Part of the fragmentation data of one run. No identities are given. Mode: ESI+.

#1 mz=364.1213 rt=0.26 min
- dominant [over 30%]: 143.0316 191.0404 191.0766 244.0792 364.1217
- intermediate [5 to 30%]: 80.9481 96.9218 112.8958 120.0031 124.0370 125.0209 132.9871 135.0029 140.0683 169.9861 180.8945 184.0946
- minor [up to 5%]: 134.0186

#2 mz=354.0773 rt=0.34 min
- dominant [over 30%]: 174.0139
- intermediate [5 to 30%]: 192.0399 226.0454
- minor [up to 5%]: 60.0560 62.9821 104.9923 135.0030 160.0758 175.0176 191.0402 191.0776 203.0153 203.0527 233.0513 264.0614

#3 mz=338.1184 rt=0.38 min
- dominant [over 30%]: 176.0659
- intermediate [5 to 30%]: 160.0759 218.0767 248.0870 338.1185
- minor [up to 5%]: 62.9822 177.0696 188.0657 201.1023 258.1075 292.1172 304.1175 321.1449

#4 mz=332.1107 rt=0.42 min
- dominant [over 30%]: 135.0032 149.0595 159.0056 159.0274 186.0802 204.0912 211.9961 212.0687 230.0700 332.1101
- intermediate [5 to 30%]: 56.9653 164.9203 166.9626 211.1055 228.0911 248.0813 272.0799 308.8990

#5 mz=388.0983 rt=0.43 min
- dominant [over 30%]: 160.0756 268.0552
- intermediate [5 to 30%]: 149.0187 226.0443 250.0439
- minor [up to 5%]: 68.9943 80.9481 127.0321 143.0313 147.0391 214.9910 224.0649 238.1012 238.7838 269.0874 285.0895 344.1650

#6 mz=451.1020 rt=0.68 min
- dominant [over 30%]: 261.0545 279.0652 303.0648
- intermediate [5 to 30%]: 243.0428 259.0745 285.0543 315.0642
- minor [up to 5%]: 144.0806 145.0841 173.0452 235.8630 241.0648 247.8211 261.1805 262.0583 333.0762 370.7102 405.0970

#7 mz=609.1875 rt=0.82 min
- dominant [over 30%]: 261.0545 279.0647 303.0640
- intermediate [5 to 30%]: 262.0566 285.0527 315.0641 447.1313
- minor [up to 5%]: 73.0063 119.0709 225.9606 333.0734

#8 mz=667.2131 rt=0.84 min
- dominant [over 30%]: 463.1256
- intermediate [5 to 30%]: 143.0316 227.0790 343.0848 464.1294
- minor [up to 5%]: 50.9430 75.0771 117.0571 130.0646 132.0808 174.2134 188.0712 200.0632 277.0267 278.0307 278.1016 318.8458

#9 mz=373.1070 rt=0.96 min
- dominant [over 30%]: 261.0546 279.0644
- intermediate [5 to 30%]: 192.0332 217.0655 235.0758 243.0448
- minor [up to 5%]: 56.9652 94.0340 174.0226 175.0345 215.0497 220.9048 227.1506 309.1363 363.0204

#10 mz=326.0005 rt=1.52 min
- dominant [over 30%]: 223.0279 241.0387 247.1183 302.9839 320.9969
- intermediate [5 to 30%]: 134.0477 149.0710 205.0177 274.9057 292.9162
- minor [up to 5%]: 117.0432

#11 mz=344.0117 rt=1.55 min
- dominant [over 30%]: 223.0279 241.0381 302.9844 320.9947
- intermediate [5 to 30%]: 89.0599 199.9605 205.0181
- minor [up to 5%]: 87.0801

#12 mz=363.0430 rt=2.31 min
- dominant [over 30%]: 335.0480 353.0594 363.0434
- intermediate [5 to 30%]: 84.9599 180.0446 208.0390 226.0498 317.0382 354.0616
- minor [up to 5%]: 56.9652 186.0520 198.0549 232.9276 243.0762 244.1833 269.0921 271.0872 336.0513

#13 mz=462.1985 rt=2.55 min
- dominant [over 30%]: 462.1982
- intermediate [5 to 30%]: 183.0877 275.1346
- minor [up to 5%]: 132.0775 146.0597 170.0566 170.1536 201.1206 258.1085 275.2542 416.1954

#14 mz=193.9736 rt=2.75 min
- dominant [over 30%]: 58.0656 135.0440
- minor [up to 5%]: 107.0490 142.9784 170.9730

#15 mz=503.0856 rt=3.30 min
- dominant [over 30%]: 162.9914 299.0575 317.0702 341.0707 369.0654 457.0815
- intermediate [5 to 30%]: 98.9755 116.9853 144.9810 158.9967 186.9922 189.0086 205.0028 232.9981 274.9026 397.0602 458.0832 482.7776

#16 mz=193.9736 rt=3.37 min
- dominant [over 30%]: 58.0656 135.0440
- minor [up to 5%]: 107.0492 130.0166 142.9784 170.9735

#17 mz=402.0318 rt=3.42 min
- dominant [over 30%]: 379.0160
- intermediate [5 to 30%]: 299.0589 317.0693 361.0050 380.0195 397.0261
- minor [up to 5%]: 109.0647 191.1431 209.0121 209.1531 213.0070 315.0541 333.0648 362.0047 402.0313

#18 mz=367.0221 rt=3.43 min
- dominant [over 30%]: 287.0648 367.0226
- intermediate [5 to 30%]: 90.9765
- minor [up to 5%]: 50.9681 62.9051 113.0594 118.0727 125.9357 144.0811 303.0567 318.9317

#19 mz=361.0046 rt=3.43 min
- dominant [over 30%]: 265.0832 299.0587 317.0678 361.0046
- intermediate [5 to 30%]: 213.0060 216.0035 333.0647

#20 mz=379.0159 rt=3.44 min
- dominant [over 30%]: 379.0161
- intermediate [5 to 30%]: 130.8782 232.9875 299.0584 361.0067

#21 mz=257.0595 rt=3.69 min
- dominant [over 30%]: 211.0277 229.0383
- intermediate [5 to 30%]: 56.9652 140.0680 193.0168 232.9280 234.0431 250.9389
- minor [up to 5%]: 84.9599 89.0595 119.0490 176.9382 204.9331 212.0314 230.0420 239.1482

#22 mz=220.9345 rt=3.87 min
- dominant [over 30%]: 69.0701 90.9767
- intermediate [5 to 30%]: 174.9853 202.1224
- minor [up to 5%]: 51.9880 56.9653 69.0338 70.0735 79.0079 101.0594 105.0699 135.0811 161.1317 170.8612 190.8882 196.2523 198.0003

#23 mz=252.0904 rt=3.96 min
- dominant [over 30%]: 229.0753 247.0853
- intermediate [5 to 30%]: 56.9652 80.9479 203.0955 221.1064
- minor [up to 5%]: 59.0495 99.9869 118.0569 191.1069 210.9513 235.1334

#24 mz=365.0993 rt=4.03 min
- dominant [over 30%]: 365.0997
- intermediate [5 to 30%]: 64.9778 76.9968 206.9293 224.9393
- minor [up to 5%]: 58.0655

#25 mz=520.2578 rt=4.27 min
- dominant [over 30%]: 497.2432
- intermediate [5 to 30%]: 148.0041 397.2059 415.2178 433.2275 451.2377 479.2290 498.2496
- minor [up to 5%]: 61.8906 140.9761 207.2045

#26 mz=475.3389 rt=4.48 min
- dominant [over 30%]: 209.1172 475.3394
- intermediate [5 to 30%]: 123.0415 210.1207 251.1273 252.1308
- minor [up to 5%]: 94.1167 147.1165 193.8602 197.0796 439.8922

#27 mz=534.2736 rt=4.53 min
- dominant [over 30%]: 447.2413 465.2524
- intermediate [5 to 30%]: 411.2224 429.2318 448.2444 466.2571
- minor [up to 5%]: 78.9636 123.9917 318.8035 334.9581 430.2344 483.2598 511.2582

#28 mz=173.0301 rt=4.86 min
- dominant [over 30%]: 122.0192 150.0142
- intermediate [5 to 30%]: 99.0033 132.0035 148.9769
- minor [up to 5%]: 72.0810 86.0965 97.0075 107.9503 125.9611 130.0396 130.9664 149.9402 173.0299

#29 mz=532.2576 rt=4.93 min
- dominant [over 30%]: 463.2372
- intermediate [5 to 30%]: 445.2269 464.2398
- minor [up to 5%]: 156.1518 446.2328 481.2562

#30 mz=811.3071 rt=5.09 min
- dominant [over 30%]: 425.1359
- intermediate [5 to 30%]: 86.0964 184.0731 409.1627 426.1387
- minor [up to 5%]: 70.0655 72.0810 84.0809 110.0710 120.0808 129.1023 485.3017

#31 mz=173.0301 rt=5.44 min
- dominant [over 30%]: 122.0193 150.0143
- intermediate [5 to 30%]: 99.0034 130.0398 130.9667 132.0038 148.9772 149.9406
- minor [up to 5%]: 72.0810 86.0966 89.9399 90.9033 100.1123 104.0086 107.9505 125.9614 131.9301 173.0302

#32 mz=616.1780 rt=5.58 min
- dominant [over 30%]: 557.1636 616.1770
- intermediate [5 to 30%]: 498.1487 558.1660
- minor [up to 5%]: 59.0495 98.1092 99.0037 114.1542 119.0728 136.9043

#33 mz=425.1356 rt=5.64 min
- dominant [over 30%]: 90.9767 220.9342 288.9230
- intermediate [5 to 30%]: 86.0967 124.9380 142.9482 260.2393 425.1384
- minor [up to 5%]: 51.9074

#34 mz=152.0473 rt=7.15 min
- dominant [over 30%]: 88.0043 97.0096 152.0473
- intermediate [5 to 30%]: 58.0656 59.0734 78.9988 87.0042 88.0231 89.0020 98.0073 100.0145 100.0244 111.0202 113.9636 115.9642 128.0194 133.9746 138.9800

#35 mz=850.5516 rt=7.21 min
- dominant [over 30%]: 86.0966 146.9820 184.0734
- intermediate [5 to 30%]: 754.2798
- minor [up to 5%]: 70.0650 125.0007 162.9556 271.0537 282.2467 462.4180 526.1293 533.5420 550.4852

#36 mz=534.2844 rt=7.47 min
- dominant [over 30%]: 105.0699
- intermediate [5 to 30%]: 106.0732 119.0492 249.1120
- minor [up to 5%]: 69.0338 81.0336 83.0492 85.0286 111.0440 121.0648 129.0546 250.1141 369.1703 489.2264

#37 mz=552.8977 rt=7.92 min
- dominant [over 30%]: 86.0965 319.1945 337.2049 506.3598
- intermediate [5 to 30%]: 124.9997 163.0150 184.0734 320.1979 338.2086 341.2368 507.3615
- minor [up to 5%]: 104.1073

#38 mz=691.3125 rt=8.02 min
- dominant [over 30%]: 184.0734 691.3142
- intermediate [5 to 30%]: 86.0965 181.0265 185.0770
- minor [up to 5%]: 66.0123 80.8818 88.0608 124.9999 186.0775 239.2218

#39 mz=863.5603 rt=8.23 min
- dominant [over 30%]: 86.0965 146.9818 184.0734
- intermediate [5 to 30%]: 185.0771
- minor [up to 5%]: 57.0703 60.0813 67.0547 71.0733 71.0855 81.0700 85.1011 87.0998 95.0855 97.1016 109.1012 124.9997 603.5358 780.5423

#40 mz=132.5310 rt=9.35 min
- dominant [over 30%]: 86.0965 88.0043 89.0020 97.0096 98.0072
- intermediate [5 to 30%]: 62.9294 106.0148 115.9641 116.9716 117.9595 121.9663
- minor [up to 5%]: 87.0997 90.0008 99.0061 100.0138 101.0111 112.0178 118.9678

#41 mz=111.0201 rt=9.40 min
- dominant [over 30%]: 88.0042 97.0096
- intermediate [5 to 30%]: 70.0654 87.0040 89.0018 98.0072
- minor [up to 5%]: 54.0796 70.0257 96.0643 106.0148
